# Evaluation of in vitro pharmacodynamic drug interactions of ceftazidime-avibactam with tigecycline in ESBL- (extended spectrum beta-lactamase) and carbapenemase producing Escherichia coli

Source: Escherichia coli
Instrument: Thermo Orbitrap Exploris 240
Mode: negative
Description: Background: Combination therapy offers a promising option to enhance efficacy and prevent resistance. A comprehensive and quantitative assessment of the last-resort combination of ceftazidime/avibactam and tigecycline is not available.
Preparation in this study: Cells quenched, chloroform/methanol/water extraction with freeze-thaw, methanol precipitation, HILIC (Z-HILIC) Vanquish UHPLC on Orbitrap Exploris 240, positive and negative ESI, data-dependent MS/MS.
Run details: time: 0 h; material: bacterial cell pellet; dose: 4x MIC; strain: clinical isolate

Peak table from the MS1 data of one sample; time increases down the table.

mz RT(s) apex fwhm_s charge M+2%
157.0872 96 1.2e6 2 - -
702.5078 96 1.1e6 2 1 -
207.0123 96 1.1e6 2 - -
247.8432 96 1.1e6 3 - -
169.0872 96 1.1e6 2 - -
216.9944 96 1.0e6 2 - -
185.1185 96 9.3e5 6 - -
259.1089 96 9.3e5 2 - -
163.0766 96 8.4e5 2 - -
103.9568 96 8.3e5 2 - -
357.0217 96 7.6e5 2 2 -
125.8992 96 7.2e5 3 - -
199.1090 96 7.2e5 2 - -
336.7760 96 6.5e5 2 - -
205.0871 96 6.0e5 2 - -
127.8975 96 5.8e5 3 - -
199.0977 96 5.7e5 2 - -
187.0977 96 5.7e5 2 - -
257.1397 96 5.5e5 3 - -
229.1446 96 5.4e5 3 - -
167.0385 96 5.4e5 2 - -
269.8895 96 5.4e5 3 - -
159.1029 96 5.3e5 2 - -
213.1133 96 5.1e5 2 - -
211.1341 96 5.0e5 4 - -
275.1402 96 4.9e5 2 - -
249.8408 96 4.9e5 2 - -
201.1134 96 4.8e5 2 - -
155.0715 96 4.6e5 2 - -
171.9579 96 4.6e5 2 - -
334.7780 96 4.5e5 2 - -
181.0872 96 4.5e5 2 - -
245.1396 96 4.4e5 3 - -
215.0926 96 4.4e5 4 - -
292.8723 96 4.3e5 2 - -
238.1088 96 4.2e5 3 - -
356.1042 96 4.1e5 2 - -
241.1447 96 4.1e5 7 - -
105.9550 96 3.9e5 2 - -
143.0715 96 3.7e5 4 - -
218.9915 96 3.4e5 2 - -
634.4449 96 3.3e5 3 - -
243.1603 96 3.2e5 2 - -
294.8702 96 3.2e5 3 - -
480.3101 96 3.1e5 2 - -
203.0828 96 3.1e5 2 - -
243.1240 96 2.9e5 2 - -
207.8656 96 2.9e5 2 - -
127.0766 96 2.8e5 3 - -
492.2733 96 2.7e5 2 - -
632.4290 96 2.7e5 2 - -
134.0474 96 2.6e5 13 - -
197.0822 96 2.6e5 2 - -
584.2725 96 2.6e5 6 - -
218.8282 96 2.5e5 3 - -
321.1015 96 2.3e5 3 - -
193.0871 96 2.3e5 3 - -
153.0923 96 2.2e5 2 - -
329.2336 96 2.1e5 4 - -
275.1501 96 1.8e5 2 - -
259.1552 96 1.8e5 3 - -
407.2212 96 1.8e5 2 - -
307.1222 96 1.8e5 3 - -
187.0549 96 1.8e5 3 - -
275.0114 96 1.6e5 6 - -
173.9560 96 1.5e5 2 - -
730.5379 96 1.5e5 3 - -
241.9684 96 1.1e5 3 - -
236.8793 96 2.1e6 3 - -
194.9739 96 2.0e6 4 1 44
310.7334 96 2.0e6 3 - -
216.8305 96 1.4e6 3 - -
316.7268 96 1.1e6 3 - -
303.7656 96 1.1e6 3 - -
245.8451 96 9.9e5 3 - -
301.7676 96 8.1e5 3 - -
305.7636 96 8.0e5 3 - -
424.2476 96 6.1e5 7 - -
233.0933 96 6.0e5 3 - -
227.7938 96 4.9e5 3 - -
240.8757 96 4.8e5 3 - -
285.9047 96 4.5e5 3 - -
241.0832 96 4.3e5 4 - -
283.9066 96 4.1e5 2 - -
203.9397 96 2.7e5 4 - -
247.0589 96 2.3e5 4 - -
155.0828 96 2.2e5 4 - -
102.0643 96 1.0e5 19 - -
132.8680 97 1.6e6 8 - -
134.8651 97 7.4e5 29 - -
134.8663 97 3.9e5 28 - -
136.8633 97 3.6e5 4 - -
277.0598 97 2.0e5 2 - -
87.0452 98 5.6e5 13 - -
129.0195 98 1.2e5 5 - -
167.8369 98 1.4e6 9 - -
169.8339 98 1.4e6 14 - -
171.8320 98 5.0e5 14 - -
171.0679 98 2.9e5 3 - -
198.0787 98 1.8e5 3 - -
340.1880 98 1.8e5 8 - -
173.8293 98 1.8e5 13 - -
158.8711 98 1.5e5 6 - -
204.9349 98 1.4e5 3 - -
173.0836 98 1.4e5 2 - -
376.1651 98 1.4e5 5 - -
175.0627 98 1.2e5 3 - -
138.0674 98 9.8e4 3 - -
189.0783 98 9.8e4 3 - -
150.0675 98 8.9e4 3 - -
403.1841 98 8.4e4 4 - -
206.9328 98 8.0e4 3 - -
162.0675 98 8.0e4 6 - -
155.0019 99 5.9e5 16 - -
285.1126 99 3.4e5 2 - -
714.0412 99 2.2e5 5 1 -
123.0566 99 1.1e5 3 - -
147.0678 99 1.1e5 3 - -
148.0518 99 9.5e4 3 - -
287.1097 99 8.7e4 3 - -
186.1137 101 2.8e5 6 - -
133.9919 101 1.9e5 6 - -
328.1688 101 9.3e4 12 - -
163.0403 101 1.0e6 5 - -
91.0554 101 2.4e5 4 - -
219.0776 101 9.5e4 4 - -
245.0293 102 1.2e6 3 1 -
107.0364 102 5.6e5 3 - -
112.0171 102 4.9e5 3 - -
145.0522 102 4.8e5 3 - -
107.0446 102 2.9e5 3 - -
163.0627 102 2.3e5 3 - -
131.0364 102 2.1e5 3 - -
157.0522 102 1.9e5 2 - -
123.0565 102 1.7e5 3 - -
148.0518 102 1.5e5 3 - -
263.0648 102 1.4e5 3 - -
66.0098 102 1.3e5 4 - -
210.9166 102 1.2e5 3 - -
159.0680 102 1.1e5 6 - -
153.0229 102 1.1e5 4 - -
104.0256 102 1.1e5 4 - -
114.9364 102 1.0e5 4 - -
284.9693 102 9.9e4 3 - -
108.0205 102 9.7e4 5 - -
144.0569 102 8.5e4 3 - -
269.0702 102 8.3e4 8 - -
137.0358 102 8.2e4 3 - -
146.9968 102 8.2e4 3 - -
261.0033 103 4.8e5 3 - -
193.0232 103 2.1e5 4 - -
208.9186 103 1.9e5 3 - -
168.9788 103 9.7e4 3 - -
85.9997 103 9.2e4 47 - -
180.0338 105 1.1e5 6 - -
145.0522 105 1.8e5 3 - -
163.9084 105 1.1e5 3 - -
205.9376 105 9.6e4 3 - -
133.0521 105 8.4e4 4 - -
167.8369 106 9.7e5 7 - -
194.9060 106 3.9e5 21 - -
329.1528 106 1.2e5 23 - -
236.9530 106 9.3e4 10 - -
315.0949 107 8.2e4 5 - -
155.8743 108 4.8e5 4 - -
157.8725 108 1.6e5 4 - -
61.0182 109 2.1e6 4 - -
146.9661 109 3.3e5 8 - -
233.1045 110 2.2e5 6 1 -
271.1665 110 1.1e5 7 1 -
208.9348 111 1.2e5 40 - -
61.0181 111 2.1e6 3 - -
267.0923 111 1.3e5 6 - -
171.0123 111 1.3e5 4 - -
158.9393 111 9.1e4 39 - -
132.8680 112 1.3e6 9 - -
146.9661 112 3.5e5 4 - -
136.8634 112 3.2e5 20 - -
263.0441 112 9.2e4 6 - -
182.9216 112 8.0e4 13 - -
203.0352 113 1.1e6 4 1 -
202.0272 113 2.6e5 4 1 -
61.0182 113 2.0e6 2 - -
65.0146 113 1.1e6 17 - -
145.0522 113 3.6e5 3 - -
91.0302 113 3.3e5 7 - -
107.0364 113 3.2e5 3 - -
107.0445 113 2.7e5 3 - -
132.0569 113 2.6e5 3 - -
171.0679 113 2.3e5 3 - -
157.0522 113 1.9e5 3 - -
130.0412 113 1.9e5 3 - -
203.9397 113 1.8e5 6 - -
186.0788 113 1.8e5 3 - -
159.0679 113 1.7e5 3 - -
163.0628 113 1.6e5 3 - -
120.0569 113 1.5e5 7 - -
118.0412 113 1.5e5 3 - -
131.0365 113 1.4e5 6 - -
148.0518 113 1.3e5 3 - -
194.9740 113 1.1e5 3 - -
198.0787 113 1.0e5 3 - -
121.0521 113 1.0e5 3 - -
105.0459 113 1.0e5 3 - -
147.0678 113 1.0e5 3 - -
213.0896 113 9.8e4 3 - -
205.9378 113 9.6e4 3 - -
172.0631 113 8.6e4 3 - -
122.0361 113 8.5e4 3 - -
225.0897 113 8.3e4 4 - -
150.0675 113 8.1e4 3 - -
134.0725 113 8.1e4 4 - -
61.0181 114 2.0e6 3 - -
111.0201 114 1.2e6 8 - -
61.0182 116 2.0e6 3 - -
109.0408 116 4.8e5 6 - -
124.0518 116 2.3e5 8 - -
68.0142 116 2.2e5 11 - -
136.0518 116 9.3e4 7 - -
65.9986 116 9.0e4 7 - -
82.0299 116 8.6e4 5 - -
134.0362 116 8.1e4 5 - -
342.2403 116 2.2e5 7 1 -
232.9248 116 1.2e5 58 - -
168.8364 117 1.3e5 27 - -
172.8302 117 9.8e4 26 - -
180.9237 118 2.4e5 31 - -
73.0295 120 1.3e6 5 - -
182.9216 120 8.1e4 18 - -
61.0181 121 2.0e6 3 - -
132.8680 122 8.5e5 11 - -
136.8633 122 2.0e5 6 - -
179.0383 122 1.1e5 36 - -
170.8334 123 2.0e5 29 - -
61.0183 123 2.0e6 3 - -
109.0408 126 4.1e5 3 - -
107.0364 126 2.3e5 3 - -
145.0521 126 2.3e5 3 - -
132.0569 126 2.0e5 3 - -
130.0412 126 1.6e5 3 - -
92.0255 126 1.6e5 4 - -
118.0412 126 1.2e5 3 - -
131.0364 126 1.2e5 3 - -
133.0521 126 1.2e5 4 - -
186.0787 126 9.8e4 4 - -
163.0627 126 9.8e4 3 - -
148.0518 126 9.6e4 3 - -
136.0517 126 8.0e4 3 - -
61.0181 126 2.0e6 5 - -
159.0678 126 8.7e4 3 - -
141.0170 127 1.3e6 7 - -
61.0182 128 2.0e6 4 - -
136.8634 128 1.9e5 8 - -
124.9915 128 1.4e5 6 - -
143.0715 128 1.0e5 23 - -
134.0473 129 8.7e5 13 - -
145.0521 129 1.5e5 3 - -
65.9986 132 1.0e5 4 - -
73.0295 133 1.0e6 29 - -
134.0474 133 1.5e6 4 - -
126.9531 133 3.2e5 6 - -
65.0146 134 7.3e5 7 - -
115.0402 134 4.2e5 9 1 -
107.0364 134 2.3e5 5 - -
145.0522 134 2.2e5 2 - -
171.0679 134 2.2e5 3 - -
132.0569 134 1.7e5 5 - -
186.0787 134 1.7e5 3 - -
157.0522 134 1.7e5 3 - -
163.0627 134 1.5e5 5 - -
130.0412 134 1.3e5 3 - -
159.0678 134 1.3e5 3 - -
131.0365 134 1.1e5 3 - -
118.0412 134 1.1e5 6 - -
198.0787 134 1.0e5 3 - -
213.0896 134 9.5e4 3 - -
172.0631 134 9.2e4 3 - -
194.9739 134 8.6e4 4 - -
175.0627 134 8.3e4 3 - -
225.0896 134 8.2e4 4 - -
136.8633 136 1.8e5 4 - -
141.0171 137 1.3e6 9 - -
197.0430 138 5.1e5 9 1 -
132.8680 139 7.2e5 8 - -
231.9458 139 2.6e5 9 1 56
233.1045 139 9.7e4 8 1 -
134.8948 140 2.2e5 25 - -
170.0241 140 1.8e5 7 - -
61.0182 140 2.0e6 4 - -
141.0171 140 1.3e6 13 - -
136.8633 141 1.7e5 4 - -
243.1715 141 3.3e5 9 1 -
109.0408 142 4.2e5 6 - -
145.0521 142 1.9e5 2 - -
132.0569 142 1.9e5 6 - -
131.0715 142 1.8e5 23 1 -
107.0445 142 1.7e5 5 - -
131.0365 142 8.7e4 6 - -
107.0364 143 2.4e5 6 - -
133.0521 143 1.1e5 5 - -
130.0412 143 1.1e5 6 - -
157.0522 143 9.4e4 6 - -
145.0522 143 1.4e5 2 - -
65.9986 143 9.5e4 6 - -
121.0296 144 1.8e5 16 - -
329.0854 145 1.3e6 9 - -
266.0896 145 1.2e6 9 1 -
82.9542 145 4.2e5 3 - -
159.0679 145 9.1e4 7 - -
312.0952 146 4.3e5 9 - -
171.0679 146 1.1e5 4 - -
186.0787 146 9.4e4 3 - -
82.9542 146 4.5e5 4 - -
84.9513 146 1.4e5 7 - -
330.0888 146 1.4e5 10 - -
136.8634 147 1.8e5 13 - -
179.0383 147 1.1e5 4 - -
305.0667 147 9.3e4 10 - -
134.0474 148 8.7e5 4 - -
121.0296 148 2.1e5 4 - -
65.0146 151 5.2e5 3 - -
61.0181 151 2.0e6 4 - -
133.9919 151 4.9e5 9 1 -
171.0679 153 1.1e5 11 - -
145.0521 153 2.6e5 2 - -
132.0568 153 2.0e5 2 - -
107.0445 153 1.6e5 4 - -
130.0412 153 1.2e5 2 - -
157.0522 153 1.1e5 4 - -
163.0627 153 9.2e4 2 - -
186.0787 153 8.9e4 4 - -
118.0412 153 8.7e4 6 - -
131.0365 153 8.6e4 3 - -
159.0679 153 8.6e4 4 - -
132.8680 154 6.4e5 5 - -
264.0297 155 3.5e5 8 1 5
179.0383 155 1.2e5 16 - -
170.8334 155 9.6e4 11 - -
61.0182 156 2.1e6 2 - -
94.9951 158 1.3e5 9 - -
106.0412 158 8.8e5 2 - -
65.0146 160 6.1e5 8 - -
107.0365 160 2.6e5 3 - -
145.0521 160 2.2e5 3 - -
107.0446 160 1.9e5 3 - -
130.0413 160 1.4e5 3 - -
121.0521 160 8.7e4 3 - -
159.0680 160 8.6e4 3 - -
73.0296 160 9.9e5 5 - -
224.8037 160 9.3e4 7 - -
132.8680 161 5.8e5 23 - -
145.0521 162 8.9e4 3 - -
106.0412 163 1.7e6 2 - -
403.1841 164 1.9e5 11 1 -
376.1651 164 9.8e4 9 1 40
65.0146 165 7.0e5 5 - -
340.1882 165 5.8e5 9 1 -
109.0409 165 3.9e5 2 - -
107.0364 165 2.6e5 3 - -
145.0521 165 2.5e5 2 - -
132.0569 165 1.9e5 2 - -
92.0255 165 1.8e5 7 - -
130.0412 165 1.5e5 2 - -
120.0569 165 1.4e5 3 - -
157.0522 165 1.3e5 2 - -
171.0679 165 1.2e5 2 - -
118.0412 165 1.1e5 3 - -
159.0679 165 1.1e5 2 - -
133.0522 165 1.0e5 4 - -
131.0365 165 1.0e5 4 - -
65.9986 165 9.1e4 7 - -
123.0565 165 9.1e4 2 - -
148.0518 165 9.0e4 4 - -
379.1014 165 5.4e5 9 - -
303.0836 165 1.1e5 9 - -
121.0296 166 7.8e5 9 - -
192.9900 166 1.7e5 14 - -
309.0258 167 4.3e5 11 1 7
60.0180 167 1.1e5 4 - -
375.0554 167 9.3e4 11 1 -
380.1049 167 8.6e4 9 - -
293.0519 168 8.7e5 11 1 -
186.0787 168 1.6e5 4 - -
136.0284 168 1.5e5 11 - -
157.0523 168 1.3e5 4 - -
163.0627 168 1.1e5 4 - -
198.0787 168 9.7e4 4 - -
172.0631 168 9.4e4 4 - -
225.0896 168 8.6e4 6 - -
232.9298 168 1.4e5 12 - -
171.0678 169 1.9e5 4 - -
171.0081 169 1.1e5 12 1 -
235.9829 169 9.6e4 14 - -
213.0896 169 8.4e4 6 - -
217.0344 170 2.0e5 14 - -
73.0295 170 1.1e6 7 - -
220.0090 170 4.7e5 14 - -
314.2088 170 1.9e5 9 1 -
65.0146 171 4.7e5 7 - -
179.0383 171 1.0e5 17 - -
